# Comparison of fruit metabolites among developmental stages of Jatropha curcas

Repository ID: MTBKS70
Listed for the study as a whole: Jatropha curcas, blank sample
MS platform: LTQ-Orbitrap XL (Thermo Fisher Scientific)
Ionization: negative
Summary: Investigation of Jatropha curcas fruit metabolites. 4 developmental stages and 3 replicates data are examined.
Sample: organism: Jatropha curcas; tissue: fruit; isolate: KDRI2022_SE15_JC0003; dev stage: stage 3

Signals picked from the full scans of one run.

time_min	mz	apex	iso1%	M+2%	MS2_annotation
23.34	491.045	1.3e6	49	-
23.34	482.040	1.0e6	45	-
23.37	983.098	2.5e6	41	13
23.49	179.056	1.4e7	-	-
23.49	101.024	1.3e6	-	-
23.78	417.212	2.3e6	17	-
23.81	161.045	3.4e6	-	-
23.87	455.212	1.6e6	20	-
23.90	179.056	1.4e7	-	-
23.99	921.098	2.3e6	41	13
24.08	455.212	1.7e6	17	-
24.17	183.030	1.2e6	9	-
24.20	335.040	3.5e6	17	1
24.26	979.067	2.1e6	47	15
24.29	179.056	1.3e7	-	-
24.32	207.051	3.9e6	-	-
24.35	303.050	1.0e6	13	-
24.43	179.056	1.4e7	-	-
24.46	161.045	3.4e6	-	-
24.49	755.108	1.2e6	37	10
24.70	263.019	1.1e6	14	-
24.82	179.056	1.3e7	-	-
24.94	113.024	1.4e6	-	-
25.02	179.056	1.5e7	-	-
25.11	528.164	1.2e6	-	-
25.11	349.105	9.5e5	-	-
25.17	697.139	8.4e5	36	8
25.20	119.035	8.6e5	-	-
25.23	697.210	1.3e6	-	-
25.26	348.101	6.3e6	-	-
25.26	568.070	1.1e6	-	-
25.38	179.056	1.3e7	-	-
25.38	394.107	1.0e6	-	-
25.52	113.024	1.4e6	-	-
25.67	179.056	1.5e7	-	-
25.67	161.045	3.4e6	-	-
25.76	345.170	1.3e6	22	-
25.85	225.061	2.9e7	8	-
25.85	179.056	1.6e7	0	-
25.85	161.045	3.5e6	-	-
25.85	215.032	8.2e5	-	-
25.88	551.102	5.2e6	21	3
26.41	461.107	1.7e6	24	-
26.76	160.956	2.3e6	-	-
26.76	162.953	1.4e6	-	-
26.79	875.324	1.2e6	-	-
27.06	162.953	1.4e6	-	-
27.27	179.056	1.4e7	0	-
27.35	161.045	3.1e6	-	-
27.41	113.024	1.5e6	-	-
27.47	160.956	2.3e6	-	-
27.47	659.393	8.1e5	-	-
27.50	180.059	1.0e6	-	-
27.71	161.045	3.3e6	-	-
27.74	179.056	1.5e7	-	-
27.74	207.051	2.9e6	-	-
27.83	161.045	3.2e6	-	-
28.12	113.024	1.4e6	-	-
28.18	119.035	9.4e5	-	-
28.56	179.056	1.5e7	-	-
28.56	230.986	1.9e6	5	-
28.56	294.981	1.7e6	6	-
28.65	225.061	2.6e7	-	-
28.89	143.035	9.0e5	-	-
29.09	101.024	1.7e6	-	-
29.12	179.056	1.6e7	-	-
29.15	225.061	2.4e7	-	-
29.15	113.024	1.5e6	-	-
29.39	161.045	3.0e6	-	-
29.71	179.056	1.5e7	-	-
29.80	161.045	3.2e6	-	-
30.00	327.217	1.9e7	18	1
30.00	676.325	1.6e6	37	5
30.00	655.441	1.3e6	43	7
30.00	507.280	9.1e5	22	-
30.00	547.186	9.0e5	24	58
30.00	363.193	8.2e5	17	26
30.06	220.959	4.0e6	-	-
30.12	179.056	1.5e7	-	-
30.20	119.035	1.1e6	-	-
30.26	101.024	1.6e6	-	-
30.26	113.024	1.5e6	-	-
30.47	101.024	1.6e6	-	-
30.70	978.409	3.2e6	48	14
30.70	932.403	1.1e6	58	16
30.93	101.024	1.8e6	-	-
31.07	179.056	1.4e7	-	-
31.10	434.238	3.3e6	-	-
31.10	119.035	1.0e6	-	-
31.24	433.235	1.5e7	-	-
31.32	329.233	5.3e6	17	1
31.41	440.927	8.6e5	-	-
31.47	782.343	8.4e5	-	-
31.58	179.056	1.4e7	-	-
31.98	344.978	1.1e6	9	-
31.98	280.982	9.4e5	6	-
32.35	113.024	1.7e6	-	-
32.61	179.056	1.4e7	-	-
32.93	225.061	2.1e7	-	-
32.93	207.051	2.1e6	-	-
33.05	179.056	1.4e7	-	-
33.14	179.056	1.5e7	-	-
33.14	161.045	3.1e6	-	-
33.20	113.024	1.6e6	-	-
33.43	160.956	2.8e6	-	-
33.52	507.271	1.1e6	26	5
33.61	161.045	2.8e6	-	-
33.90	101.024	1.8e6	-	-
33.93	119.035	1.1e6	-	-
33.96	341.233	1.2e6	17	-
34.11	179.056	1.3e7	-	-
34.29	225.061	1.8e7	-	-
34.43	179.056	1.2e7	-	-
34.55	161.045	2.6e6	-	-
34.64	162.953	1.9e6	-	-
34.87	161.045	2.6e6	-	-
34.90	160.956	2.9e6	-	-
34.99	218.962	6.0e6	-	-	C8H5Cl2O3-
35.02	160.956	3.2e6	-	-
35.02	207.059	2.1e6	-	-
35.11	161.045	2.4e6	-	-
35.43	161.045	2.5e6	-	-
35.60	101.024	1.7e6	-	-
35.63	433.235	9.2e6	20	-
35.75	179.056	1.1e7	-	-
36.27	179.056	1.2e7	-	-
36.27	162.953	1.8e6	-	-
36.42	721.363	8.5e6	29	6
36.68	179.056	9.2e6	-	-
36.74	251.071	3.4e7	17	1
36.74	503.148	7.1e6	31	5
36.74	600.179	1.6e6	34	5
36.74	287.047	1.3e6	15	29
36.74	471.039	1.1e6	23	59
36.96	1114.596	3.4e6	55	18
36.99	811.492	3.1e7	40	8
36.99	985.456	5.5e6	45	53
37.02	765.486	5.5e7	41	9
37.02	721.461	5.3e6	33	6
37.10	828.482	1.6e6	41	-
37.13	801.463	7.2e6	30	23
37.13	721.364	1.8e6	32	8
37.22	162.953	1.7e6	-	-
37.25	179.056	1.0e7	-	-
37.28	160.956	2.9e6	-	-
37.28	433.235	1.8e6	21	4
37.34	113.024	1.3e6	-	-
37.37	101.024	1.5e6	-	-
37.46	179.056	1.0e7	-	-
37.49	160.956	3.1e6	-	-
37.49	162.953	2.0e6	-	-
37.69	162.953	1.9e6	-	-
37.72	161.045	2.3e6	-	-
37.75	348.101	5.4e6	16	-
37.75	220.959	3.8e6	-	-
37.75	568.070	9.0e5	-	-
37.84	179.056	1.0e7	-	-
37.87	474.261	1.1e7	24	2
38.07	161.045	2.0e6	-	-
38.13	113.024	1.3e6	-	-
38.16	160.956	3.2e6	-	-
38.19	179.056	1.0e7	-	-
38.19	161.045	2.0e6	-	-
38.22	518.250	3.3e6	22	3
38.54	160.956	3.0e6	-	-
38.57	474.261	9.2e5	25	-
38.60	723.379	1.8e6	33	10
38.66	445.235	2.1e6	20	-
38.74	593.271	1.6e7	30	5
38.80	179.056	9.7e6	-	-
38.80	101.024	1.4e6	-	-
39.03	179.056	9.3e6	-	-	C6H11O6-
39.09	113.024	1.2e6	-	-
39.15	160.956	3.2e6	-	-
39.15	162.953	2.1e6	-	-
39.30	179.056	8.8e6	-	-	C6H11O6-
39.30	113.024	1.1e6	-	-
39.42	179.056	7.6e6	-	-
39.51	309.206	2.5e6	15	-
39.65	179.056	8.4e6	-	-
39.68	161.045	1.7e6	-	-
39.80	160.956	3.3e6	-	-
39.80	162.953	2.1e6	-	-
39.86	179.056	8.4e6	-	-
39.86	119.035	8.4e5	-	-
40.04	179.056	8.4e6	-	-
40.16	908.543	8.9e6	42	10
40.16	898.515	2.1e6	45	29
40.16	862.538	1.3e6	46	10
40.16	1211.647	9.7e5	62	23
40.19	832.528	9.5e5	51	9
40.25	160.956	3.1e6	-	-
40.28	699.379	1.0e6	36	7
40.48	476.277	1.2e7	23	2
40.63	562.313	9.5e6	26	4
40.80	559.310	5.9e6	27	4
41.03	483.271	1.4e7	23	-
41.03	113.024	9.0e5	-	-
41.23	179.056	6.9e6	-	-
41.23	520.266	2.4e6	20	3
